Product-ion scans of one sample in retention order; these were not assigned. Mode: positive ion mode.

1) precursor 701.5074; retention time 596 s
ABUNDANT, 30-100% at m/z 701.505.
LESS ABUNDANT, 5-30% at m/z 320.182	375.190	376.172	431.251	459.318	488.298	589.384.
LOW ABUNDANCE, 0-5% at m/z 251.093	302.171	319.125	348.180	460.303	487.314.

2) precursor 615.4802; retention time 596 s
ABUNDANT, 30-100% at m/z 177.088	193.119.
LESS ABUNDANT, 5-30% at m/z 57.071	96.056	179.105	309.204	337.234	469.349	497.382.
LOW ABUNDANCE, 0-5% at m/z 191.104.

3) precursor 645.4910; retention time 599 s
ABUNDANT, 30-100% at m/z 177.088	193.120.
LESS ABUNDANT, 5-30% at m/z 57.071	179.104	265.176	309.203	337.236	469.350.
LOW ABUNDANCE, 0-5% at m/z 79.934	96.056	209.150	231.971	424.984	497.377.

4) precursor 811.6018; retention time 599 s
ABUNDANT, 30-100% at m/z 270.149	362.159	380.170	436.232.
LESS ABUNDANT, 5-30% at m/z 242.154	243.137	244.169	272.163	288.159	298.143	316.154	320.149	338.160	344.149.

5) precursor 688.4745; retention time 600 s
ABUNDANT, 30-100% at m/z 688.473.
LESS ABUNDANT, 5-30% at m/z 464.227	576.348.
LOW ABUNDANCE, 0-5% at m/z 91.058	108.038	109.028	110.030	141.065	225.042	240.239	334.090	352.100	505.078	631.070.

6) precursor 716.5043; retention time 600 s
ABUNDANT, 30-100% at m/z 335.219	716.508.
LESS ABUNDANT, 5-30% at m/z 279.156	391.280	463.301.
LOW ABUNDANCE, 0-5% at m/z 151.073	187.135	221.082	223.094	285.097	309.352	379.949	435.490	519.364.

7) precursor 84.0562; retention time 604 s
ABUNDANT, 30-100% at m/z 56.050	57.054	84.056.
LESS ABUNDANT, 5-30% at m/z 67.055.
LOW ABUNDANCE, 0-5% at m/z 67.030.

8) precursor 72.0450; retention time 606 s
ABUNDANT, 30-100% at m/z 55.055	57.058	72.045.
LESS ABUNDANT, 5-30% at m/z 55.019	56.050.
LOW ABUNDANCE, 0-5% at m/z 53.039	54.035	70.066.

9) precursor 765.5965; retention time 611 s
ABUNDANT, 30-100% at m/z 308.149.
LESS ABUNDANT, 5-30% at m/z 58.066	216.138	234.148	244.133	262.143	290.137	326.159.
LOW ABUNDANCE, 0-5% at m/z 133.065	174.127	188.143	189.127	217.122	438.284.

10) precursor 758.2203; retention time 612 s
ABUNDANT, 30-100% at m/z 73.047	91.058	167.055	225.043	299.061.
LESS ABUNDANT, 5-30% at m/z 114.073	149.045	239.094	344.975	355.069	359.028	415.036	429.088	503.104.

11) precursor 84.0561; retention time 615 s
ABUNDANT, 30-100% at m/z 56.050	57.054	84.056.
LOW ABUNDANCE, 0-5% at m/z 67.030	67.055.

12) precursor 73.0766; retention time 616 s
ABUNDANT, 30-100% at m/z 56.050	73.077.
LOW ABUNDANCE, 0-5% at m/z 58.061.

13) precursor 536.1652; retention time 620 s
ABUNDANT, 30-100% at m/z 91.058	167.055	299.061.
LESS ABUNDANT, 5-30% at m/z 73.047	114.073	149.045	225.043	266.999	281.050	283.030	344.975	359.028	415.035	503.106.

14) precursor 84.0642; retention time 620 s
ABUNDANT, 30-100% at m/z 56.050	57.054	84.064.
LOW ABUNDANCE, 0-5% at m/z 67.030	67.055.

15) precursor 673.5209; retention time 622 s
ABUNDANT, 30-100% at m/z 177.088	193.120	337.234.
LESS ABUNDANT, 5-30% at m/z 57.071	96.056	179.104	265.177	425.323	497.382.
LOW ABUNDANCE, 0-5% at m/z 123.066	209.151	355.244	409.290.

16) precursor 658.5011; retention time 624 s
ABUNDANT, 30-100% at m/z 658.500.
LESS ABUNDANT, 5-30% at m/z 434.250	546.376.
LOW ABUNDANCE, 0-5% at m/z 104.045	107.085	145.832	150.871	164.947	185.173	209.079	227.090	322.124	416.243.

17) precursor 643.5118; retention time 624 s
ABUNDANT, 30-100% at m/z 177.088	193.119	337.234.
LESS ABUNDANT, 5-30% at m/z 57.071	96.056	179.104	497.380.
LOW ABUNDANCE, 0-5% at m/z 209.151	353.263	409.292.

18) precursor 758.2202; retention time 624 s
ABUNDANT, 30-100% at m/z 73.047	91.058	167.055	225.042	299.061.
LESS ABUNDANT, 5-30% at m/z 114.073	149.045	239.094	281.050	283.030	355.069	359.027	415.036	429.088.

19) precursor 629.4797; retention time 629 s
ABUNDANT, 30-100% at m/z 57.071	250.063	306.124	362.188	418.250	474.313	530.376	586.438.
LESS ABUNDANT, 5-30% at m/z 170.036	174.031	226.098.
LOW ABUNDANCE, 0-5% at m/z 184.052	282.162	324.209.

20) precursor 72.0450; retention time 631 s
ABUNDANT, 30-100% at m/z 55.055	57.058	72.045.
LESS ABUNDANT, 5-30% at m/z 55.019	56.050	70.066.
LOW ABUNDANCE, 0-5% at m/z 54.035.

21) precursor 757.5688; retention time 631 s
ABUNDANT, 30-100% at m/z 73.047	91.058	114.073	167.055	225.042	299.061	359.027	757.568.
LESS ABUNDANT, 5-30% at m/z 149.045	239.095	283.030	344.976	431.251	515.381.

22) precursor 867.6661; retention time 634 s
ABUNDANT, 30-100% at m/z 362.159	380.170	436.233.
LESS ABUNDANT, 5-30% at m/z 242.154	244.169	270.149	272.164	274.144	288.159	290.175	298.143	316.154	334.163	344.149.

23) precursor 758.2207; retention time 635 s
ABUNDANT, 30-100% at m/z 73.047	91.058	114.074	167.055	225.043	299.061.
LESS ABUNDANT, 5-30% at m/z 149.045	239.094	283.029	344.975	355.069	359.028	415.036	429.088.

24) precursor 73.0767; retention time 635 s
ABUNDANT, 30-100% at m/z 56.050	73.077.
LOW ABUNDANCE, 0-5% at m/z 58.061.

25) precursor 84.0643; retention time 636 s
ABUNDANT, 30-100% at m/z 56.050	57.054	84.064.
LESS ABUNDANT, 5-30% at m/z 67.055.
LOW ABUNDANCE, 0-5% at m/z 67.030.

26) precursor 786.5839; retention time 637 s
ABUNDANT, 30-100% at m/z 562.333	786.582.
LESS ABUNDANT, 5-30% at m/z 107.049	369.227	432.198	450.209	544.321	674.456.
LOW ABUNDANCE, 0-5% at m/z 121.101	124.088	269.780	281.100	351.214	488.260.

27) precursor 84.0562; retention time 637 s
ABUNDANT, 30-100% at m/z 56.050	57.054	84.056.
LESS ABUNDANT, 5-30% at m/z 67.030	67.055.

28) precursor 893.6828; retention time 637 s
ABUNDANT, 30-100% at m/z 362.159	380.170	436.233.
LESS ABUNDANT, 5-30% at m/z 133.065	242.154	243.138	244.169	270.148	288.159	298.143	316.153	334.165	344.148	360.143.

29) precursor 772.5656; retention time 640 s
ABUNDANT, 30-100% at m/z 391.280	772.567.
LESS ABUNDANT, 5-30% at m/z 193.086	207.135	221.081	249.075	267.086	279.156	285.097	335.218	341.158	397.220	407.239	519.365.

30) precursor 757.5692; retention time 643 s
ABUNDANT, 30-100% at m/z 431.252	757.568.
LESS ABUNDANT, 5-30% at m/z 246.110	319.125	320.110	358.235	376.245	403.256	432.237	515.381.
LOW ABUNDANCE, 0-5% at m/z 404.244	432.288	645.443	679.996.

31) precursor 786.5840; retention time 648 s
ABUNDANT, 30-100% at m/z 786.582.
LESS ABUNDANT, 5-30% at m/z 432.200	450.209	562.333	674.459.
LOW ABUNDANCE, 0-5% at m/z 161.096	189.091	207.102	281.102	291.682	341.122	376.132	488.261	544.326.

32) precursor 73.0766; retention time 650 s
ABUNDANT, 30-100% at m/z 56.050	73.077.

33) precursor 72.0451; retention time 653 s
ABUNDANT, 30-100% at m/z 55.055	57.058	72.045.
LESS ABUNDANT, 5-30% at m/z 55.019	70.066.
LOW ABUNDANCE, 0-5% at m/z 53.039	54.035	56.050.

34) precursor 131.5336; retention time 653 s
ABUNDANT, 30-100% at m/z 86.097.
LESS ABUNDANT, 5-30% at m/z 105.045.
LOW ABUNDANCE, 0-5% at m/z 63.096	69.070	78.104	91.029.

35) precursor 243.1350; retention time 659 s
ABUNDANT, 30-100% at m/z 161.082	202.109	220.118	243.139.
LESS ABUNDANT, 5-30% at m/z 95.061	120.056	179.093	201.113.
LOW ABUNDANCE, 0-5% at m/z 56.894	128.894.

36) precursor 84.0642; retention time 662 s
ABUNDANT, 30-100% at m/z 56.050	57.054	84.064.
LOW ABUNDANCE, 0-5% at m/z 67.030	67.055.

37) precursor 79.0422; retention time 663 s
ABUNDANT, 30-100% at m/z 52.019.
LESS ABUNDANT, 5-30% at m/z 79.042.
LOW ABUNDANCE, 0-5% at m/z 66.034.

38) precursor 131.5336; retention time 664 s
ABUNDANT, 30-100% at m/z 86.097.
LESS ABUNDANT, 5-30% at m/z 105.045.
LOW ABUNDANCE, 0-5% at m/z 52.072	111.105.

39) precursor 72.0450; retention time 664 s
ABUNDANT, 30-100% at m/z 55.055	57.058	72.045.
LESS ABUNDANT, 5-30% at m/z 55.019	56.050.
LOW ABUNDANCE, 0-5% at m/z 53.039	54.035	70.066.

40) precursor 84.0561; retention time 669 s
ABUNDANT, 30-100% at m/z 56.050	57.054	84.056.
LESS ABUNDANT, 5-30% at m/z 67.055.
LOW ABUNDANCE, 0-5% at m/z 67.030.

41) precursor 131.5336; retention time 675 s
ABUNDANT, 30-100% at m/z 86.097.
LESS ABUNDANT, 5-30% at m/z 91.030	105.045.
LOW ABUNDANCE, 0-5% at m/z 54.006	69.070	72.082	117.057.

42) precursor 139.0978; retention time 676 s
ABUNDANT, 30-100% at m/z 97.076	122.071	139.098.
LESS ABUNDANT, 5-30% at m/z 55.055	56.050	70.066	72.082	81.045	96.081	98.048	98.072	111.092	112.087	122.080.

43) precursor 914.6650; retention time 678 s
ABUNDANT, 30-100% at m/z 311.112	914.666.
LESS ABUNDANT, 5-30% at m/z 173.097	201.091	205.086	219.102	229.086	247.096	275.091	293.102	293.171	391.281	690.420	802.540.

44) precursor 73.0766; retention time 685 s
ABUNDANT, 30-100% at m/z 56.050	73.077.
LOW ABUNDANCE, 0-5% at m/z 58.061.

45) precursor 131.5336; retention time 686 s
ABUNDANT, 30-100% at m/z 86.097.
LESS ABUNDANT, 5-30% at m/z 105.045.
LOW ABUNDANCE, 0-5% at m/z 51.977	69.070	75.101	91.030	103.975.

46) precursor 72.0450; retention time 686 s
ABUNDANT, 30-100% at m/z 55.055	57.058	72.045.
LESS ABUNDANT, 5-30% at m/z 55.019	56.050.
LOW ABUNDANCE, 0-5% at m/z 53.039	54.035	70.066.

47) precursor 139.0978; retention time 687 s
ABUNDANT, 30-100% at m/z 97.076	122.071	139.098.
LESS ABUNDANT, 5-30% at m/z 55.055	56.050	70.066	72.082	80.050	81.045	96.081	97.064	98.048	98.072	112.087.

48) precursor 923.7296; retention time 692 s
ABUNDANT, 30-100% at m/z 362.159	380.169.
LESS ABUNDANT, 5-30% at m/z 133.065	242.154	243.137	244.169	270.148	272.164	274.143	288.159	298.143	316.154	334.164	492.294.

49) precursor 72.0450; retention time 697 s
ABUNDANT, 30-100% at m/z 55.019	55.055	57.058	72.045.
LESS ABUNDANT, 5-30% at m/z 56.050.
LOW ABUNDANCE, 0-5% at m/z 53.039	54.035	70.066.

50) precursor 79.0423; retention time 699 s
ABUNDANT, 30-100% at m/z 52.019.
LESS ABUNDANT, 5-30% at m/z 79.042.
LOW ABUNDANCE, 0-5% at m/z 66.035	71.359.

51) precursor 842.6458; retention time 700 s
ABUNDANT, 30-100% at m/z 506.273	842.645.
LESS ABUNDANT, 5-30% at m/z 369.227	376.137	394.147	488.263	600.385	618.397	730.521.
LOW ABUNDANCE, 0-5% at m/z 67.887	120.876	207.101	281.102	382.247.

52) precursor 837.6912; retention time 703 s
ABUNDANT, 30-100% at m/z 244.133	336.143.
LESS ABUNDANT, 5-30% at m/z 71.086	135.081	161.060	169.049	175.075	216.138	217.123	218.153	246.148	290.138	318.133	354.155.

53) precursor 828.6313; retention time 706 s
ABUNDANT, 30-100% at m/z 391.282	828.631.
LESS ABUNDANT, 5-30% at m/z 207.135	279.156	285.096	349.233	463.303	575.429.
LOW ABUNDANCE, 0-5% at m/z 83.912	267.156	321.205	371.886	544.431	757.410.

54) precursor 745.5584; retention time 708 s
ABUNDANT, 30-100% at m/z 745.558.
LESS ABUNDANT, 5-30% at m/z 409.182	521.308	633.430.
LOW ABUNDANCE, 0-5% at m/z 58.990	297.057	305.172	347.180	391.172	503.301.

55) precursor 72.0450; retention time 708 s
ABUNDANT, 30-100% at m/z 55.055	57.058	72.045.
LESS ABUNDANT, 5-30% at m/z 55.019	56.050.
LOW ABUNDANCE, 0-5% at m/z 53.039	54.035	70.066.

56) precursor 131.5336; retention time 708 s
ABUNDANT, 30-100% at m/z 86.097.
LESS ABUNDANT, 5-30% at m/z 105.045.
LOW ABUNDANCE, 0-5% at m/z 57.070	69.071	72.081	91.029.

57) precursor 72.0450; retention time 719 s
ABUNDANT, 30-100% at m/z 55.055	57.058	72.045.
LESS ABUNDANT, 5-30% at m/z 55.019	56.050.
LOW ABUNDANCE, 0-5% at m/z 53.039	54.035	70.066.

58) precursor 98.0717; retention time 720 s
ABUNDANT, 30-100% at m/z 98.072.
LESS ABUNDANT, 5-30% at m/z 56.050	57.045	81.045.
LOW ABUNDANCE, 0-5% at m/z 54.035	57.053	70.066	71.061	71.069	81.070.

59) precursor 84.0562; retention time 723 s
ABUNDANT, 30-100% at m/z 57.054	84.056.
LESS ABUNDANT, 5-30% at m/z 56.050.
LOW ABUNDANCE, 0-5% at m/z 67.030.

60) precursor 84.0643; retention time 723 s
ABUNDANT, 30-100% at m/z 56.050	57.054	84.064.

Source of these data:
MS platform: Q Exactive Plus
Study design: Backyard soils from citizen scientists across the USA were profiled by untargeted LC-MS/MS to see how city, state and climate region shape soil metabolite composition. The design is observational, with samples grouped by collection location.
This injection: state: OK; extract: methanol/dichloromethane/ethyl acetate/acetonitrile 1:1:1:1; material: backyard soil; setting: city: Binger; method: C18 reverse phase, positive mode, Q Exactive Plus
Title: Universtiy of Oklahoma USA soils 2019
